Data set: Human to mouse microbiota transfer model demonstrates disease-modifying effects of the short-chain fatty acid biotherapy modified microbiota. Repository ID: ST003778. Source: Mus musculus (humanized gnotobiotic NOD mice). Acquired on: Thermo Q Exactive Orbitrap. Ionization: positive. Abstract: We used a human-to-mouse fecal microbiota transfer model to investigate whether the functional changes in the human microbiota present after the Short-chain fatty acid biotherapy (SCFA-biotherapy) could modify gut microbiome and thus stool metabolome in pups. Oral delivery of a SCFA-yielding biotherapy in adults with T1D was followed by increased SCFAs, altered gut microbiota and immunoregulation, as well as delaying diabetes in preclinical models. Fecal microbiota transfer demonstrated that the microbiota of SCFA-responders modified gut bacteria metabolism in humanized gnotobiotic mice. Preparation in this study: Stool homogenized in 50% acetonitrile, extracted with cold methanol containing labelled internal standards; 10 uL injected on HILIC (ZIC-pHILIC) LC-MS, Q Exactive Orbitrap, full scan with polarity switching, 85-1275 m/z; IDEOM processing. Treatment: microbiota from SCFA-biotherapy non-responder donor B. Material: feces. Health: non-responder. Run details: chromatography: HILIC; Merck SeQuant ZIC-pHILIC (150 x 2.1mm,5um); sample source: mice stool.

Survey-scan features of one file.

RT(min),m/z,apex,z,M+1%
14.01,212.113,2.2e6,-,-
14.03,428.198,1.6e6,2,63
14.03,369.188,1.2e6,-,-
14.03,344.157,1.2e6,-,-
14.04,261.145,1.7e6,-,-
14.06,319.163,1.0e6,-,-
14.06,337.107,9.9e5,-,-
14.07,246.182,4.5e6,1,17
14.07,246.109,2.5e6,-,-
14.07,178.072,2.4e6,-,-
14.07,492.227,1.7e6,2,51
14.07,284.161,1.3e6,-,-
14.07,399.963,1.2e6,-,-
14.07,532.615,1.2e6,-,-
14.07,112.087,1.1e6,-,-
14.07,382.171,1.0e6,-,-
14.09,393.151,2.4e6,-,-
14.09,217.617,1.5e6,-,-
14.09,368.156,1.3e6,-,-
14.09,127.123,9.9e5,-,-
14.10,238.072,4.9e6,-,-
14.10,278.064,2.7e6,-,-
14.10,218.103,1.6e6,-,-
14.10,393.250,1.5e6,-,-
14.10,228.108,1.2e6,-,-
14.10,188.092,1.2e6,-,-
14.10,327.154,1.1e6,-,-
14.12,474.174,3.9e6,-,-
14.12,209.093,3.5e6,-,-
14.12,347.182,1.7e6,1,35
14.12,285.654,1.1e6,-,-
14.12,361.209,9.9e5,-,-
14.15,236.114,4.5e6,-,-
14.15,224.114,4.4e6,-,-
14.15,276.193,3.7e6,-,-
14.15,298.150,1.1e6,-,-
14.16,277.104,4.1e6,1,16
14.16,353.171,1.3e6,-,-
14.20,219.135,4.1e6,-,-
14.20,210.098,1.7e6,-,-
14.20,343.148,1.2e6,-,-
14.20,661.662,1.1e6,-,-
14.20,245.076,1.0e6,-,-
14.20,241.119,1.0e6,-,-
14.21,406.219,3.0e6,1,26
14.21,233.064,1.9e6,-,-
14.21,337.161,1.2e6,-,-
14.21,223.093,1.0e6,-,-
14.23,290.136,2.0e6,-,-
14.23,297.108,1.1e6,-,-
14.24,338.157,3.4e6,1,22
14.24,245.114,2.8e6,-,-
14.24,263.124,2.2e6,-,-
14.24,313.137,1.5e6,-,-
14.24,401.167,1.0e6,-,-
14.26,308.135,3.6e6,-,-
14.26,317.096,1.2e6,-,-
14.27,233.114,2.9e6,-,-
14.27,258.218,1.5e6,-,-
14.29,448.194,1.2e6,-,-
14.29,296.197,1.1e6,-,-
14.30,278.151,3.0e6,-,-
14.30,389.167,2.7e6,-,-
14.30,259.093,1.4e6,-,-
14.30,341.171,1.3e6,-,-
14.30,133.032,1.1e6,-,-
14.30,661.996,1.1e6,-,-
14.30,321.130,1.0e6,-,-
14.30,150.059,1.0e6,-,-
14.30,385.245,1.0e6,-,-
14.32,174.088,4.3e6,-,-
14.32,311.161,3.4e6,-,-
14.32,190.119,2.2e6,-,-
14.32,271.129,2.2e6,-,-
14.32,371.230,1.1e6,-,-
14.32,426.199,1.0e6,-,-
14.33,379.184,2.0e6,-,-
14.33,154.098,1.5e6,-,-
14.33,331.046,1.0e6,-,-
14.35,430.182,1.4e6,-,-
14.36,359.158,2.2e6,-,-
14.36,352.187,1.8e6,-,-
14.36,381.187,1.3e6,-,-
14.36,287.172,1.3e6,-,-
14.38,253.111,2.8e6,-,-
14.38,466.231,1.2e6,-,-
14.38,88.039,1.0e6,-,-
14.39,172.061,4.2e6,-,-
14.39,386.193,1.2e6,-,-
14.39,285.157,1.2e6,-,-
14.41,273.109,2.0e6,-,-
14.41,398.205,2.0e6,-,-
14.41,333.166,1.5e6,-,-
14.41,240.143,1.1e6,-,-
14.42,279.156,2.4e6,-,-
14.42,329.133,1.4e6,-,-
14.42,371.181,1.2e6,-,-
14.42,349.161,1.2e6,-,-
14.44,329.171,2.6e6,-,-
14.44,302.153,1.1e6,-,-
14.44,255.098,1.0e6,-,-
14.45,309.129,3.7e6,1,16
14.45,384.214,2.5e6,-,-
14.45,121.069,2.3e6,-,-
14.45,360.151,1.8e6,-,-
14.45,324.156,1.3e6,-,-
14.45,472.160,9.9e5,-,-
14.47,376.172,1.2e6,-,-
14.48,249.145,3.3e6,-,-
14.48,236.186,2.7e6,-,-
14.48,191.075,2.6e6,-,-
14.48,365.182,2.2e6,-,-
14.48,161.092,2.1e6,-,-
14.48,337.213,1.6e6,-,-
14.48,218.150,1.0e6,-,-
14.50,268.103,3.9e6,-,-
14.50,302.171,2.6e6,-,-
14.50,408.235,1.4e6,-,-
14.50,427.183,1.3e6,-,-
14.50,440.217,1.2e6,-,-
14.50,419.178,1.1e6,-,-
14.50,156.090,9.8e5,-,-
14.51,125.076,4.1e6,-,-
14.51,208.072,3.8e6,-,-
14.51,457.253,1.8e6,-,-
14.51,317.194,1.8e6,-,-
14.51,296.100,1.7e6,-,-
14.51,178.059,1.6e6,-,-
14.51,144.066,1.3e6,-,-
14.51,222.134,1.2e6,-,-
14.51,174.161,1.0e6,-,-
14.53,436.241,3.6e6,1,34
14.53,251.112,3.5e6,-,-
14.53,313.115,3.4e6,-,-
14.53,165.088,2.8e6,-,-
14.53,432.173,2.2e6,-,-
14.53,202.072,1.7e6,-,-
14.53,300.132,1.3e6,-,-
14.53,350.169,1.0e6,-,-
14.55,421.145,2.0e6,-,-
14.55,244.093,1.2e6,-,-
14.56,228.098,1.2e6,-,-
14.58,157.074,1.4e6,-,-
14.58,262.092,1.0e6,-,-
14.59,180.087,2.9e6,-,-
14.59,253.119,2.7e6,-,-
14.59,166.087,1.6e6,-,-
14.59,560.712,1.3e6,2,57
14.59,462.184,1.1e6,-,-
14.59,380.191,1.0e6,-,-
14.61,234.109,1.6e6,-,-
14.62,178.108,2.5e6,-,-
14.62,293.171,1.9e6,-,-
14.62,355.187,1.0e6,-,-
14.64,343.198,2.6e6,1,26
14.64,431.166,1.7e6,-,-
14.64,250.093,1.6e6,-,-
14.64,398.195,1.3e6,-,-
14.64,235.129,1.0e6,-,-
14.64,412.183,9.9e5,-,-
14.65,230.115,4.9e6,-,-
14.65,280.103,1.4e6,-,-
14.65,385.125,1.2e6,-,-
14.65,292.140,1.2e6,-,-
14.65,308.161,1.0e6,-,-
14.65,312.156,9.8e5,-,-
14.67,448.193,1.6e6,-,-
14.68,203.103,3.2e6,-,-
14.68,204.099,3.1e6,-,-
14.68,248.113,2.3e6,-,-
14.68,216.098,1.1e6,-,-
14.68,295.166,1.1e6,-,-
14.70,364.188,1.7e6,-,-
14.70,346.161,1.1e6,-,-
14.70,187.059,9.8e5,-,-
14.71,129.103,1.2e6,-,-
14.71,272.112,1.0e6,-,-
14.73,220.082,3.3e6,-,-
14.74,257.113,2.1e6,-,-
14.74,396.188,1.2e6,-,-
14.74,236.077,1.2e6,-,-
14.76,278.124,4.9e6,1,15
14.76,288.075,2.4e6,-,-
14.77,420.200,1.3e6,-,-
14.77,302.099,9.9e5,-,-
14.79,94.062,3.7e6,-,-
14.79,335.157,2.0e6,-,-
14.79,410.166,1.6e6,-,-
14.79,270.120,1.6e6,-,-
14.79,236.642,1.3e6,-,-
14.79,418.202,1.2e6,-,-
14.80,148.077,1.3e6,-,-
14.80,361.173,1.3e6,-,-
14.80,258.145,1.2e6,-,-
14.82,287.136,1.6e6,-,-
14.82,148.037,1.5e6,-,-
14.82,254.151,1.0e6,-,-
14.83,271.105,3.0e6,-,-
14.83,315.155,2.3e6,-,-
14.83,529.264,1.4e6,-,-
14.83,314.136,1.4e6,-,-
14.85,365.204,3.6e6,-,-
14.85,150.065,3.6e6,-,-
14.85,331.126,3.4e6,1,22
14.85,247.093,2.4e6,-,-
14.85,148.051,1.9e6,-,-
14.85,192.025,1.5e6,-,-
14.85,275.144,1.2e6,-,-
14.85,120.045,1.1e6,-,-
14.86,417.200,4.8e6,-,-
14.86,256.082,2.6e6,-,-
14.86,259.140,2.6e6,-,-
14.86,358.210,2.3e6,-,-
14.86,158.045,1.4e6,-,-
14.86,321.182,1.3e6,-,-
14.86,313.176,1.1e6,-,-
14.88,149.058,1.8e6,-,-
14.88,324.156,1.2e6,-,-
14.88,400.209,1.1e6,-,-
14.89,206.103,4.9e6,-,-
14.89,301.139,3.3e6,-,-
14.89,170.043,3.0e6,-,-
14.89,337.161,2.4e6,-,-
14.89,326.171,1.1e6,-,-
14.89,282.157,1.1e6,-,-
14.91,154.075,4.1e6,-,-
14.91,226.083,3.5e6,-,-
14.91,308.065,2.8e6,-,-
14.91,230.096,2.2e6,-,-
14.91,367.223,1.7e6,-,-
14.91,259.093,1.5e6,-,-
14.91,317.223,1.3e6,-,-
14.91,292.086,1.3e6,-,-
14.93,176.056,4.9e6,-,-
14.93,272.089,2.4e6,-,-
14.93,362.156,1.7e6,-,-
14.93,201.088,1.6e6,-,-
14.93,148.107,1.1e6,-,-
14.93,366.206,1.1e6,-,-
14.93,336.157,1.1e6,-,-
14.94,358.170,1.8e6,-,-
14.94,316.188,1.7e6,-,-
14.94,432.246,1.5e6,-,-
14.94,227.035,1.2e6,-,-
14.94,148.037,1.2e6,-,-
14.94,132.102,1.1e6,-,-
14.96,349.133,2.6e6,-,-
14.96,289.188,1.7e6,-,-
14.96,112.051,1.3e6,-,-
14.97,148.073,2.8e6,-,-
14.97,290.136,2.5e6,-,-
14.97,282.109,2.4e6,-,-
14.97,173.093,2.1e6,-,-
14.97,293.135,1.0e6,-,-
14.99,288.120,2.1e6,-,-
14.99,160.108,1.9e6,-,-
14.99,447.173,1.8e6,-,-
14.99,274.092,1.6e6,-,-
14.99,132.054,1.3e6,-,-
15.00,246.061,1.4e6,-,-
15.00,300.119,1.4e6,-,-
15.02,136.064,4.0e6,-,-
15.02,292.102,2.7e6,-,-
15.02,302.149,1.7e6,-,-
15.02,343.162,1.4e6,-,-
15.02,172.109,1.2e6,-,-
15.03,308.134,4.4e6,1,15
15.03,369.214,2.7e6,-,-
15.03,393.187,2.1e6,1,29
15.03,287.088,1.4e6,-,-
15.03,466.230,1.3e6,-,-
15.03,101.071,1.3e6,-,-
15.03,246.182,1.0e6,-,-
15.03,419.251,1.0e6,-,-
15.03,253.640,1.0e6,-,-
15.05,311.117,4.0e6,1,23
15.05,188.056,3.6e6,-,-
15.05,206.046,3.0e6,-,-
15.05,381.187,1.6e6,-,-
15.05,258.157,1.2e6,-,-
15.06,219.098,3.5e6,-,-
15.06,169.059,3.0e6,-,-
15.06,132.066,2.2e6,-,-
15.06,147.089,1.7e6,-,-
15.06,404.155,1.7e6,-,-
15.06,283.129,1.7e6,-,-
15.06,453.209,1.6e6,-,-
15.06,256.118,1.2e6,-,-
15.06,295.138,1.2e6,-,-
15.06,441.235,1.0e6,-,-
15.06,242.067,1.0e6,-,-
15.08,228.051,2.1e6,-,-
15.08,332.182,1.9e6,-,-
15.08,272.173,1.6e6,-,-
15.08,236.125,1.6e6,-,-
15.08,406.132,1.1e6,-,-
15.08,360.177,1.1e6,-,-
15.09,295.157,1.7e6,-,-
15.09,373.173,1.4e6,-,-
15.09,295.658,1.1e6,-,-
15.11,334.161,1.8e6,1,35
15.11,243.109,1.0e6,-,-
15.12,303.178,2.6e6,-,-
15.12,172.061,2.6e6,-,-
15.12,312.083,2.6e6,-,-
15.12,328.126,1.7e6,1,32
15.12,333.165,1.6e6,-,-
15.12,405.162,1.1e6,-,-
15.12,401.192,1.1e6,-,-
15.14,381.151,1.9e6,-,-
15.14,398.204,1.8e6,-,-
15.14,249.108,1.6e6,-,-
15.14,264.108,1.5e6,-,-
15.14,285.144,1.3e6,-,-
15.14,425.240,1.2e6,-,-
15.14,250.082,1.1e6,-,-
15.14,359.157,1.1e6,-,-
15.15,335.064,1.9e6,-,-
15.15,231.109,1.6e6,-,-
15.17,296.161,1.2e6,-,-
15.18,384.151,2.4e6,-,-
15.18,376.183,1.8e6,-,-
15.18,346.010,1.1e6,-,-
15.20,403.171,2.1e6,1,40
15.20,321.166,9.9e5,-,-
15.21,174.088,2.2e6,-,-
15.21,481.215,1.8e6,-,-
15.23,275.136,2.9e6,-,-
15.23,355.198,1.0e6,-,-
15.24,119.083,1.9e6,-,-
15.24,323.133,1.2e6,-,-
15.26,336.049,2.3e6,-,-
15.26,116.034,1.9e6,-,-
15.26,382.197,1.3e6,-,-
15.26,88.039,1.2e6,-,-
15.26,419.177,9.9e5,-,-
15.28,134.081,3.7e6,-,-
15.28,315.179,2.3e6,-,-
15.28,139.056,1.7e6,-,-
15.28,234.109,1.3e6,-,-
15.28,372.232,1.3e6,-,-
15.29,245.114,2.0e6,-,-
15.29,311.161,1.2e6,-,-
15.31,118.093,5.0e6,-,-
15.31,361.209,2.7e6,-,-
15.31,501.230,2.4e6,-,-
15.31,460.158,1.0e6,-,-
15.32,118.052,3.4e6,-,-
15.32,331.125,3.1e6,-,-
15.32,399.226,1.3e6,-,-
15.32,339.107,1.1e6,-,-
15.34,118.069,2.3e6,-,-
15.34,386.204,1.5e6,-,-
15.34,132.077,1.4e6,-,-
15.34,330.177,1.3e6,-,-
15.34,288.107,1.1e6,-,-
15.34,309.166,1.0e6,-,-
15.35,289.151,2.2e6,-,-
15.35,358.136,1.2e6,-,-
15.35,796.591,9.8e5,-,-
15.37,570.423,1.7e6,-,-
15.37,450.172,1.1e6,-,-
15.37,184.082,9.9e5,-,-
15.38,120.090,4.5e6,-,-
15.38,260.125,2.7e6,-,-
15.38,232.046,2.5e6,-,-
15.38,344.255,1.8e6,-,-
15.38,86.060,1.3e6,-,-
15.38,405.173,1.2e6,-,-
15.38,101.048,1.0e6,-,-
15.40,234.134,3.0e6,-,-
15.40,87.044,2.4e6,-,-
15.40,291.155,1.3e6,-,-
15.41,130.159,2.8e6,-,-
15.41,139.069,1.4e6,-,-
15.41,438.174,1.0e6,-,-
15.43,268.129,3.2e6,-,-
15.43,122.081,2.3e6,-,-
15.43,276.166,1.4e6,-,-
15.43,133.061,1.1e6,-,-
15.43,249.073,1.1e6,-,-
15.44,321.144,2.0e6,-,-
15.44,247.144,1.5e6,-,-
15.44,446.189,1.5e6,-,-
15.44,460.204,1.4e6,-,-
15.44,502.216,1.2e6,-,-
15.46,248.059,1.6e6,-,-
15.47,233.125,2.1e6,-,-
15.47,319.126,2.0e6,-,-
15.47,118.055,1.9e6,-,-
15.47,331.150,1.5e6,-,-
15.47,329.194,1.3e6,-,-
15.47,423.235,1.3e6,-,-
15.47,247.166,1.2e6,-,-
15.49,126.022,4.1e6,-,-
15.49,227.114,1.3e6,-,-
15.49,572.313,1.2e6,-,-
15.49,373.160,1.1e6,-,-
15.49,295.114,1.0e6,-,-
15.50,346.135,4.4e6,-,-
